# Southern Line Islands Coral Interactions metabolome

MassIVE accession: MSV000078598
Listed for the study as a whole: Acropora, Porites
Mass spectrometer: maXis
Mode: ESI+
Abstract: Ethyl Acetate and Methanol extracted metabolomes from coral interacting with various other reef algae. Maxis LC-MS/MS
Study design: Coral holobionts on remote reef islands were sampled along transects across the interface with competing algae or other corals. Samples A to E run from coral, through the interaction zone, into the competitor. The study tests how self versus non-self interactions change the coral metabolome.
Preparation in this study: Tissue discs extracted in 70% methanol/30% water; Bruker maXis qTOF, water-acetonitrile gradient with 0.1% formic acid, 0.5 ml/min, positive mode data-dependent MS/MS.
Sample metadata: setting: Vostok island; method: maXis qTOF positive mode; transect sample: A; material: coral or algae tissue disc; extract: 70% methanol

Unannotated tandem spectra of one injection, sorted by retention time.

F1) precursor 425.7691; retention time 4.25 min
strong (>30%): 177.110 185.090 185.165 275.099 293.248 345.687 369.145 390.348 406.183 424.173

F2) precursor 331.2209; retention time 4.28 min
strong (>30%): 126.126 171.116 191.943 210.846 238.116 269.908 285.906 288.824 296.924 329.228

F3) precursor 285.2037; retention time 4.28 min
strong (>30%): 184.109 185.122 198.128 241.175
medium (5-30%): 96.866 135.080 178.938 187.085 198.932 226.924

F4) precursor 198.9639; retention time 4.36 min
strong (>30%): 73.060 120.953 127.051 135.940 138.950 140.960 158.966 174.974 175.982 176.974

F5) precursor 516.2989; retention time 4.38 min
strong (>30%): 166.088 210.115 257.088 430.352 433.176 433.781 513.707 513.745 514.249 514.282

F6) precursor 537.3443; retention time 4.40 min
strong (>30%): 240.064 290.053 340.228 344.109 345.950 429.873 440.828 446.778 456.277 473.901

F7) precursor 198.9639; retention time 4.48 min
strong (>30%): 109.075 116.930 120.951 122.948 138.951 139.955 144.094 156.961 174.969 174.993

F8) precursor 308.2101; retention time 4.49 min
strong (>30%): 210.130
medium (5-30%): 57.018 148.934 158.934 212.140 213.919 215.896 225.131 236.148 239.941

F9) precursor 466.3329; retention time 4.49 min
strong (>30%): 227.143 319.245 337.250 338.263 412.285 464.281
medium (5-30%): 125.100 291.859 323.836 368.843

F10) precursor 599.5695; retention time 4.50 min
strong (>30%): 195.005 231.113 232.122 350.921 421.320 451.840 460.418 484.724 517.118 543.712

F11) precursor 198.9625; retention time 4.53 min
strong (>30%): 116.931 120.950 122.952 123.954 140.960 156.963 157.954 174.969 175.096 176.980

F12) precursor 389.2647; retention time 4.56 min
strong (>30%): 143.083 195.083 233.115 235.067 258.905 260.216 290.837 310.156 310.882 367.873

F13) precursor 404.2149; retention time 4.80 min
strong (>30%): 216.138 301.135 302.140
medium (5-30%): 159.110 184.103 206.061 215.919 216.168 306.009 384.308

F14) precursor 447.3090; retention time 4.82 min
strong (>30%): 105.068 140.149 162.066 283.873 303.258 334.879 339.855 351.410 354.855 374.188

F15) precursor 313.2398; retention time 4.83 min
strong (>30%): 58.034 99.048 154.987 198.128 198.891 205.034 248.087 268.200 296.211 299.901

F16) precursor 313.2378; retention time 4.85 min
strong (>30%): 143.958 154.930 166.872 167.928 184.108 184.127 249.902 255.204 268.203 296.187

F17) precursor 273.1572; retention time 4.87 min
strong (>30%): 133.923 146.012 150.007 171.071 177.177 199.011 231.117 231.916 237.904 252.931

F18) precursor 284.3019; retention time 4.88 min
strong (>30%): 94.030 121.026 158.100 182.126 184.111 186.088 224.964 226.922 243.953 253.933

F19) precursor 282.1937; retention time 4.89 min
strong (>30%): 184.110
medium (5-30%): 142.121 157.013 165.134 185.119 203.041 212.140 215.887 222.930 234.942

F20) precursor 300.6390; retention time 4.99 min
strong (>30%): 108.084 126.021 133.958 219.951 235.024 237.125 244.131 260.923 261.071 293.921

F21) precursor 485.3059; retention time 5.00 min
strong (>30%): 232.135 350.955 377.839 400.823 406.397 411.884 412.280 430.294 432.296 448.326

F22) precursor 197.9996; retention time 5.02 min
strong (>30%): 98.082 120.954 138.953 139.944 140.959 156.849 156.964 158.968 174.972 174.989

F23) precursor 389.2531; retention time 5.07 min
strong (>30%): 116.062 136.072 147.087 215.069 220.003 228.916 260.196 300.876 306.747 389.253

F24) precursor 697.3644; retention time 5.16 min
strong (>30%): 237.105 274.222 381.150 428.855 464.151 544.257 549.241 589.238 592.198 599.496

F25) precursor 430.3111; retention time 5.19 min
strong (>30%): 157.100 158.077 199.146 211.146 213.168 227.145 243.172 337.253 412.285 413.299

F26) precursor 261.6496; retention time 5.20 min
strong (>30%): 107.083 123.118 147.058 147.964 155.076 191.086 222.135 231.110 244.135 253.139

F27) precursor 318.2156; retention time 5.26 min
strong (>30%): 194.080 208.093
medium (5-30%): 119.084 148.995 174.930 181.072 182.080 183.076 187.023 190.914

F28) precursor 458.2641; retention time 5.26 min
strong (>30%): 224.088 242.077 311.198 314.211 355.181 356.186 414.250
medium (5-30%): 174.099 357.188 416.856

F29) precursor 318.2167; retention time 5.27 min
strong (>30%): 137.083 194.082 208.096
medium (5-30%): 122.060 157.016 180.062 181.072 182.074 195.083 197.096

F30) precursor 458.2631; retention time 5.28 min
strong (>30%): 133.972 208.977 220.107 245.115 268.171 355.185 356.184
medium (5-30%): 143.062 299.017 308.822

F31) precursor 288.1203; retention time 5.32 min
strong (>30%): 112.017 112.112 127.979 183.048 183.070 185.903 188.069 201.077 219.088 237.097

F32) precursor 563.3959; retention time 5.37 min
strong (>30%): 102.034 201.066 245.056 274.215 315.160 343.726 357.917 405.234 411.222 519.249

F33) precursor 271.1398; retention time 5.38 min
strong (>30%): 95.048 127.035 183.073 184.073 201.078 219.091
medium (5-30%): 110.977 111.080 134.971 185.119

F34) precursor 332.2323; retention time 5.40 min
strong (>30%): 123.071 131.080 182.018 196.096 201.007 208.089 214.159 230.933 242.091 263.892

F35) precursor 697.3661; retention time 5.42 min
strong (>30%): 187.085 240.107 243.071 363.185 440.343 530.497 543.995 567.653 597.761 695.324

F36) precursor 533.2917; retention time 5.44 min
strong (>30%): 129.003 134.992 190.097 305.165 317.174 341.048 358.350 359.383 446.269 494.984

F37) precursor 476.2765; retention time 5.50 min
strong (>30%): 158.995 199.141 207.020 293.177 295.109 345.200 356.181 368.382 373.190 456.329

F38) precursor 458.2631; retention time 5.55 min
strong (>30%): 355.183 356.185 371.176 414.254
medium (5-30%): 205.040 241.108 327.181 328.153 381.168 415.265

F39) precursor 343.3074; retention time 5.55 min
strong (>30%): 240.232 241.237
medium (5-30%): 173.095 183.172 183.202 201.021 203.064 242.238 255.871 294.928

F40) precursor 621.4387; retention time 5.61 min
strong (>30%): 211.152 305.125 318.135 331.232 393.165 393.295 436.111 444.783 477.470 478.422

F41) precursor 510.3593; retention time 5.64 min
strong (>30%): 104.105 137.105 149.100 175.149 178.167 228.011 228.925 263.056 276.124 361.106

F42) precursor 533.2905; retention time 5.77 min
strong (>30%): 104.106 179.103 269.185 291.237 297.799 349.130 360.896 402.801 471.927 530.786

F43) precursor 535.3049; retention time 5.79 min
strong (>30%): 533.273
medium (5-30%): 149.136 216.871 247.034 273.787 382.955 412.753 425.207 471.218 533.336

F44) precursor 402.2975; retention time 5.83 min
strong (>30%): 116.071 154.003 174.078 230.139 231.026 269.052 286.198 302.891 342.196 358.200

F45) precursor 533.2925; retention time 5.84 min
strong (>30%): 104.102 110.977 159.117 199.140 277.136 303.143 306.991 333.067 362.927 452.819

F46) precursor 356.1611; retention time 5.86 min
strong (>30%): 156.035 194.093 275.120 276.129 293.053 311.062
medium (5-30%): 147.033 219.051 237.057 313.144

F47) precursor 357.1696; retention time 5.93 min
strong (>30%): 156.034 195.102 219.046 228.055 276.130 293.054 311.067
medium (5-30%): 149.007 182.030 316.159

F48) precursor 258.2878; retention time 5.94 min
strong (>30%): 119.085 129.946 133.097 133.105 154.923 174.943 185.111 191.910 197.079 229.172

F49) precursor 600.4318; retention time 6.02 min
strong (>30%): 104.107 295.150 350.213 434.276 453.022 459.105 505.414 571.859 582.401 583.396

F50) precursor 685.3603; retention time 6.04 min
strong (>30%): 437.193
medium (5-30%): 181.080 215.078 385.964 438.191 458.316 468.979 481.955 555.007 622.271

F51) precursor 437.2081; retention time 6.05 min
strong (>30%): 122.104 147.027 228.056 300.898 323.164 326.813 343.069 355.973 360.864 391.234

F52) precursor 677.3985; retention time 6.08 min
strong (>30%): 109.102 163.061 177.168 243.209 261.221 336.254 337.273 353.263 437.194 675.354

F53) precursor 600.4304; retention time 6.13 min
strong (>30%): 104.106 582.403 583.396 584.405
medium (5-30%): 132.099 201.004 266.148 290.161 311.117 488.409

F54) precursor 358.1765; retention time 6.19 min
strong (>30%): 133.064 196.114 205.046 219.056 228.057 277.134 293.062 304.295 311.061
medium (5-30%): 317.179

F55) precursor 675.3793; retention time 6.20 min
strong (>30%): 135.124 137.098 145.050 163.146 177.160 203.118 245.228 261.224 319.091 407.244

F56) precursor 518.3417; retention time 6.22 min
strong (>30%): 184.073 271.129
medium (5-30%): 104.109 145.100 146.988 246.222 276.137 397.261 431.506 459.203

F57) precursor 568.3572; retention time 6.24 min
strong (>30%): 184.071
medium (5-30%): 125.002 149.078 199.038 322.199 343.205 359.670 451.499 456.830 564.363

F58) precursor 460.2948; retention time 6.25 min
strong (>30%): 123.118 132.100 186.090 286.201 334.934 337.266 359.219 417.237 418.246 458.329

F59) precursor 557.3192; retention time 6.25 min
strong (>30%): 104.106 254.130 255.254 274.169 301.145 313.272 314.272 319.063 324.060 386.778

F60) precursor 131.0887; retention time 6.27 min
strong (>30%): 103.049 108.024 115.054 116.060 116.932 128.056
medium (5-30%): 105.065 116.116

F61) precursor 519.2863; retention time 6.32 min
strong (>30%): 271.130
medium (5-30%): 95.871 104.104 162.142 184.075 245.221 253.106 264.135 272.129 275.162

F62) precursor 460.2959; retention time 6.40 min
strong (>30%): 286.193 337.277 342.262 399.227 417.234 418.241
medium (5-30%): 243.127 257.015 338.282 355.147

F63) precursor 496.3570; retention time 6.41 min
strong (>30%): 184.074
medium (5-30%): 92.974 104.105 109.098 185.076 249.181 345.995 407.272 478.435 494.276

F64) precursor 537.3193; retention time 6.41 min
strong (>30%): 104.105 184.070 233.091 271.127 279.155 289.154
medium (5-30%): 285.230 297.137 335.152 454.782

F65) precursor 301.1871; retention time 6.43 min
strong (>30%): 103.053 108.102 112.986 119.013 136.927 146.915 155.036 173.134 224.048 229.072

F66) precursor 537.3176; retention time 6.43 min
strong (>30%): 104.108 251.064 251.099 256.011 271.133 289.152 340.026 350.049 351.947 415.754

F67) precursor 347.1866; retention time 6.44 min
strong (>30%): 109.027 147.030 184.173 228.049 268.086 286.309 289.150 289.270 298.194 331.279

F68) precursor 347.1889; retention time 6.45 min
strong (>30%): 347.185
medium (5-30%): 112.989 172.138 196.124 260.875 279.893 291.122 293.051 328.222 331.196

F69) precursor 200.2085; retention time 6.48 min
strong (>30%): 63.915 101.949 138.951 156.971 158.970
medium (5-30%): 120.952 139.951 154.067 157.970 174.979

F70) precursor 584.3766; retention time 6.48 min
strong (>30%): 104.107 525.279 526.278
medium (5-30%): 88.077 141.015 146.979 331.689 352.135 433.219 437.031

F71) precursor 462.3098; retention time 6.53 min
strong (>30%): 419.251 420.256
medium (5-30%): 120.966 145.998 266.145 339.285 340.286 401.245 402.246 407.285

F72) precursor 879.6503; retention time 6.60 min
strong (>30%): 440.310
medium (5-30%): 149.105 397.274 398.274 422.304 423.309 424.305 441.316 484.270 518.327

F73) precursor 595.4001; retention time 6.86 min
strong (>30%): 289.210 303.136 323.193 349.188 389.302 457.217 461.808 509.175 509.259 564.316

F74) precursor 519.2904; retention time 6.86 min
strong (>30%): 271.130
medium (5-30%): 59.039 104.103 119.088 132.108 143.086 272.131 273.142 347.366 517.323

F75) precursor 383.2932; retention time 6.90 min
strong (>30%): 137.058 147.118 168.036 173.058 179.142 222.197 249.199 273.147 293.206 298.253

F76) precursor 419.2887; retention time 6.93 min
strong (>30%): 121.064 142.064 178.087 179.141 199.095 233.121 245.086 300.367 302.887 363.880

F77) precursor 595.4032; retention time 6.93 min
strong (>30%): 265.106 301.123 308.060 311.177 319.080 327.123 333.133 349.178 349.238 592.387

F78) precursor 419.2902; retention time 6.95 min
strong (>30%): 133.061 143.093 150.139 155.063 210.967 259.145 291.224 297.171 327.133 417.263

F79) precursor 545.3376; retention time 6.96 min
strong (>30%): 271.131 297.143 297.180
medium (5-30%): 184.070 272.133 272.951 293.170 294.167 298.148 333.145

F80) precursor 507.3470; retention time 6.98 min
strong (>30%): 104.107 258.279 263.120 271.127 273.145 313.267 341.188 445.273 504.287 505.331

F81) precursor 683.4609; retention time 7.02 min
strong (>30%): 251.137 271.156 311.167 333.135 333.150 333.156 373.234 407.208 478.837 576.605

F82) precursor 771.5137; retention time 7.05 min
strong (>30%): 279.158 333.142 338.879 358.867 365.222 376.201 388.244 463.226 486.291 541.349

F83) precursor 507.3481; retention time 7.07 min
strong (>30%): 104.109 295.150 343.194 385.167 405.241 419.257 443.226 445.135 462.026 505.338

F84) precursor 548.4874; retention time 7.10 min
strong (>30%): 270.315 301.140
medium (5-30%): 271.317 272.322 273.144 297.148 302.137 341.309 487.290 488.286

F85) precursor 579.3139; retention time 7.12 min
strong (>30%): 301.142 302.144
medium (5-30%): 104.108 187.029 213.163 230.108 303.149 305.185 309.169 420.280

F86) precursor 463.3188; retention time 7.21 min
strong (>30%): 155.009 294.314 337.160
medium (5-30%): 119.088 181.107 295.312 312.316 392.290 452.304 461.337

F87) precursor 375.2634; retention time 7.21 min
strong (>30%): 129.071 129.089 141.067 157.070 177.024 217.049 219.071 249.106 289.152 373.243

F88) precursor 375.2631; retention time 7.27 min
strong (>30%): 107.087 133.088 138.062 157.120 203.044 249.113 258.003 267.224 315.083 315.189

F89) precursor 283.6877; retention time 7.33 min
strong (>30%): 112.989 121.101 150.083 155.106 156.087 157.098 169.011 170.014 210.968 268.296

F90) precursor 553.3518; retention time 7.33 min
strong (>30%): 119.084 214.990 225.125 235.147 250.160 273.143 302.204 469.261 471.275 551.356

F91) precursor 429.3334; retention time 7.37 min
strong (>30%): 95.085 121.099 127.112 208.954 218.986 235.055 265.003 282.142 410.439 427.298

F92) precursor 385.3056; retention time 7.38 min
strong (>30%): 105.000 119.086 135.117 148.085 153.127 158.949 194.111 234.049 260.117 331.167

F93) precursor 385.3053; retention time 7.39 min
strong (>30%): 112.076 122.106 149.095 153.058 176.103 184.073 201.162 222.867 286.070 315.277

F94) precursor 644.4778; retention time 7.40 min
strong (>30%): 100.971 104.107 208.109 217.222 305.128 319.222 321.142 335.269 417.021 429.143

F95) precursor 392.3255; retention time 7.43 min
strong (>30%): 102.973 123.080 206.047 248.158 262.176 279.114
medium (5-30%): 151.084 173.050 179.175 181.117

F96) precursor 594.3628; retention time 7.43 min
strong (>30%): 104.107 309.202
medium (5-30%): 224.144 277.186 325.174 360.161 379.694 473.298 498.799 500.348

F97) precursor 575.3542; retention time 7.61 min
strong (>30%): 299.161 325.176
medium (5-30%): 101.987 191.164 271.125 273.176 275.172 277.182 300.165 391.192

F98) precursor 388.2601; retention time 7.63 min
strong (>30%): 97.063 105.070 115.054 123.083 128.982 234.082 243.121 261.315 262.172 276.108

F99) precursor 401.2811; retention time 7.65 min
strong (>30%): 109.100 123.076 139.069 152.072 224.153 227.097 228.209 297.150 317.166 399.304

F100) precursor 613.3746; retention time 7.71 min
strong (>30%): 311.250 323.157 325.180 374.315 377.692 414.291 417.754 549.213
medium (5-30%): 309.129 611.341

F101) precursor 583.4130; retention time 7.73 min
strong (>30%): 107.081 123.083 198.097 277.178 325.178 326.176 337.321 389.091 409.251 528.145

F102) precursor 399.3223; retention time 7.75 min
strong (>30%): 123.116 179.144 188.996 207.051 208.141 229.124 286.873 294.109 340.942 375.236

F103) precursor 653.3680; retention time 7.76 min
strong (>30%): 122.106 158.090 212.152 325.177 326.175 353.169 375.325 395.129 442.314 531.315

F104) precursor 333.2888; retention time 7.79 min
strong (>30%): 224.128
medium (5-30%): 86.999 95.085 97.089 109.102 149.032 195.088 209.084 283.147 314.157

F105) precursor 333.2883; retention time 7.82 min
strong (>30%): 224.129 271.148
medium (5-30%): 48.055 128.056 129.065 135.124 157.097 180.989 195.081 283.151

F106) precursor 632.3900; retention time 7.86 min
strong (>30%): 325.176 326.179 327.183
medium (5-30%): 328.183 333.234 333.275
weak (<5%): 161.057 193.088 203.103 245.133

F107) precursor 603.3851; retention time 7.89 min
strong (>30%): 325.177
medium (5-30%): 128.112 299.165 300.850 301.176 302.174 319.234 326.183 349.211 600.471

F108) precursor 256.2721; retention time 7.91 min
strong (>30%): 97.066 127.004 141.074 145.969 148.961 171.108 173.134 178.983 205.060 217.924

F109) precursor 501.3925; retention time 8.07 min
strong (>30%): 195.067 224.097 236.123 319.221 343.194 369.215 425.219 425.523 485.336 499.359

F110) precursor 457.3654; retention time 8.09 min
strong (>30%): 112.049 147.080 157.070 169.088 179.111 195.103 344.202 361.202 395.259 432.771

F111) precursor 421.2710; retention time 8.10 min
strong (>30%): 107.050 111.116 125.078 153.054 158.090 171.068 321.246 361.232 377.890 419.283

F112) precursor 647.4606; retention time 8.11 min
strong (>30%): 121.064 335.224 343.192 344.200 347.222 361.209 397.213 645.382
medium (5-30%): 111.118 587.385

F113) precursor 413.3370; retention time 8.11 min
strong (>30%): 107.970 109.100 123.127 138.064 150.096 153.073 163.107 360.033 369.212 371.232

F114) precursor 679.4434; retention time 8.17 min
strong (>30%): 196.074 259.151 270.143 369.215 376.323 397.232 402.262 412.243 526.937 541.186

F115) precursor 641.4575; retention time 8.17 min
strong (>30%): 157.106 186.126 233.173 334.751 335.225 335.236 507.193 637.395 638.419 639.417

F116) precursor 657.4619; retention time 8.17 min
strong (>30%): 133.096 223.090 267.122 323.184 324.192 376.318 415.171 489.248 527.294 655.391

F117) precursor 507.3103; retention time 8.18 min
strong (>30%): 179.069 197.078 236.118 258.277 392.202 444.312 447.267 452.844 504.319 505.331

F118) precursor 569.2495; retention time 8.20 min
strong (>30%): 133.063 160.047 192.037 208.106 217.084 253.105 298.194 385.318 386.272 531.322
